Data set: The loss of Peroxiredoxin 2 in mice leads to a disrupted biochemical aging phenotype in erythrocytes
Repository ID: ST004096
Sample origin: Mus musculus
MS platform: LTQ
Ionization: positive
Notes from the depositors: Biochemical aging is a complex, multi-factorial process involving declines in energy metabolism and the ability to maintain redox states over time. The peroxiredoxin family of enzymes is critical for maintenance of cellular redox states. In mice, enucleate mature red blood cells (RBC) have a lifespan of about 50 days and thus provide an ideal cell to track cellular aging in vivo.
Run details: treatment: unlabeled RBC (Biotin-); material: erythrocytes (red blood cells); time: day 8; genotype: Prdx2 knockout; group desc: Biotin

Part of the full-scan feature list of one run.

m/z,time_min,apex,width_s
828.6,6.26,9.1e4,4
155.1,6.26,7.8e4,8
391.0,6.26,2.0e5,8
180.2,6.26,2.0e5,9
852.5,6.26,1.4e5,5
101.2,6.26,1.3e5,17
435.5,6.27,3.7e5,4
196.9,6.27,1.8e5,17
434.2,6.27,1.5e5,2
200.9,6.27,1.4e5,17
829.4,6.27,1.4e5,4
811.4,6.27,8.5e4,5
852.1,6.27,7.9e4,2
307.0,6.27,7.6e4,8
853.4,6.28,4.1e5,2
164.9,6.28,3.9e5,5
828.9,6.28,8.8e4,4
436.8,6.28,8.8e4,4
166.1,6.28,9.9e4,32
433.1,6.28,8.3e4,3
858.7,6.28,6.4e4,3
206.8,6.30,1.0e5,3
102.2,6.30,2.7e5,22
204.1,6.32,1.2e5,8
401.4,6.32,8.0e4,16
172.1,6.32,8.0e4,6
205.1,6.33,1.9e5,3
203.1,6.33,9.6e4,8
198.0,6.34,1.6e5,15
168.1,6.34,8.9e4,26
278.3,6.34,7.2e4,8
202.0,6.34,8.4e4,13
336.8,6.36,2.6e5,3
324.3,6.36,2.1e5,14
135.2,6.36,1.7e5,19
279.1,6.36,1.2e5,14
411.6,6.36,1.0e5,2
185.1,6.36,8.5e4,22
182.0,6.37,1.1e5,28
195.2,6.38,1.4e5,6
164.0,6.39,1.7e5,22
195.8,6.40,8.2e5,15
163.1,6.40,6.7e4,26
147.1,6.40,7.1e4,25
186.1,6.42,7.5e4,34
169.1,6.43,1.1e5,30
152.1,6.43,9.8e4,29
150.1,6.44,8.9e4,24
151.1,6.44,2.1e5,23
194.0,6.46,6.4e4,22
369.3,6.47,7.2e4,20
209.8,6.49,9.8e4,26
148.1,7.22,2.3e5,2
147.1,7.22,1.2e5,2
105.1,7.22,9.1e4,2
129.1,7.22,8.3e4,2
145.1,7.22,8.2e4,2
131.1,7.22,7.8e4,2
103.1,7.22,6.6e4,2
149.1,7.22,6.5e4,3
